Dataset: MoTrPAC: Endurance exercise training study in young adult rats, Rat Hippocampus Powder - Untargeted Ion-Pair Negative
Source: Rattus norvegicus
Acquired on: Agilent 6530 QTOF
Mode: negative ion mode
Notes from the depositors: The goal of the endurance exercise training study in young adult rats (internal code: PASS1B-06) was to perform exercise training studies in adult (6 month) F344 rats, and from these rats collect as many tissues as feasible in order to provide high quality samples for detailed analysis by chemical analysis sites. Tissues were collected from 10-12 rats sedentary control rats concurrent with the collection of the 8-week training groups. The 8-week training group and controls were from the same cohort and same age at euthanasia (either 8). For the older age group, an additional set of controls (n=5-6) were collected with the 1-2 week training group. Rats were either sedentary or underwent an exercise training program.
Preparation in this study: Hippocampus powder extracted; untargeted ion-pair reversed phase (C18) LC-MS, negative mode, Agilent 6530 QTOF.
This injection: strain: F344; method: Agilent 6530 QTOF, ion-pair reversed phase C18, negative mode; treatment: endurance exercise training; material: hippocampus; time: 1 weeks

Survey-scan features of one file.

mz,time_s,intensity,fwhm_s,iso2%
1090.847,373,1.1e3,5,-
378.982,373,1.1e3,10,-
912.831,373,1.0e3,7,-
485.101,373,9.1e2,6,-
921.023,374,3.1e3,11,-
758.970,374,2.9e3,11,-
779.081,374,2.9e3,6,-
736.988,374,2.4e3,9,-
1018.997,374,2.2e3,13,-
878.929,374,2.0e3,6,-
1181.049,374,1.9e3,10,-
1040.981,374,1.7e3,11,-
872.912,374,1.4e3,6,-
976.906,374,1.4e3,7,-
1132.940,374,1.4e3,5,-
752.952,374,1.2e3,13,-
1012.982,374,1.2e3,11,-
358.948,374,1.1e3,15,-
899.040,375,2.4e3,10,-
357.000,375,1.3e3,8,-
1138.956,375,1.2e3,10,-
456.011,375,1.0e3,17,-
943.001,375,1.0e3,10,-
992.872,375,9.1e2,5,-
541.034,376,2.9e3,11,-
1083.074,376,2.6e3,7,-
823.045,376,1.1e3,11,-
155.865,376,9.6e2,4,-
259.023,377,4.2e3,9,-
660.992,380,1.4e3,11,-
195.811,380,1.4e3,4,-
197.809,380,1.3e3,4,-
774.934,380,1.0e3,6,-
1034.972,380,9.2e2,12,-
1012.032,386,9.9e2,17,-
134.895,389,1.7e3,9,-
243.968,389,1.0e3,9,-
1011.030,390,3.4e3,16,-
771.052,393,1.1e3,7,-
489.043,394,2.6e3,10,-
406.317,394,1.7e3,10,-
419.048,394,1.6e3,11,-
499.014,394,1.3e3,10,-
477.032,394,1.0e3,9,-
549.063,394,2.7e3,7,-
525.073,394,2.7e3,5,-
483.050,394,2.0e3,5,-
801.063,394,1.9e3,10,-
823.046,394,1.6e3,9,-
371.037,394,1.2e3,6,-
521.059,394,1.1e3,12,-
501.054,394,1.0e3,7,-
531.062,394,9.4e2,12,-
89.025,395,3.9e3,11,-
579.073,395,2.4e3,8,-
921.021,395,1.7e3,6,-
780.950,395,9.2e2,6,-
541.034,396,2.3e3,11,-
358.948,396,1.9e3,10,-
601.055,396,9.9e2,9,-
609.080,396,9.1e2,10,-
639.010,397,1.6e3,7,-
203.083,397,1.1e3,6,-
591.083,397,9.1e2,7,-
660.994,398,1.4e3,8,-
116.929,398,1.2e3,14,-
766.971,399,1.4e3,12,-
135.030,399,1.3e3,13,-
191.019,399,1.2e3,12,-
864.951,399,1.2e3,8,-
572.976,399,1.1e3,9,-
854.987,399,1.1e3,6,-
59.014,399,1.0e3,23,-
453.018,400,3.6e3,9,-
833.006,400,1.6e3,4,-
550.994,400,1.5e3,9,-
491.056,400,1.3e3,5,-
1052.945,400,1.2e3,13,-
461.046,400,1.0e3,10,-
954.950,400,9.8e2,9,-
842.961,400,9.5e2,8,-
713.048,401,2.9e3,7,-
78.960,401,2.3e3,13,-
647.014,401,2.1e3,8,-
477.014,401,2.1e3,8,-
744.988,401,1.9e3,8,-
401.026,401,1.3e3,6,-
1126.970,401,1.2e3,8,-
760.958,401,1.1e3,9,-
1036.960,401,9.7e2,9,-
1013.021,402,3.2e3,6,-
907.042,402,2.7e3,7,-
1110.996,402,2.0e3,8,-
938.982,402,1.9e3,8,-
917.003,402,1.8e3,8,-
641.001,402,1.7e3,7,-
1079.056,402,1.6e3,6,-
570.955,402,1.4e3,6,-
1132.975,402,1.4e3,6,-
723.008,402,1.3e3,9,-
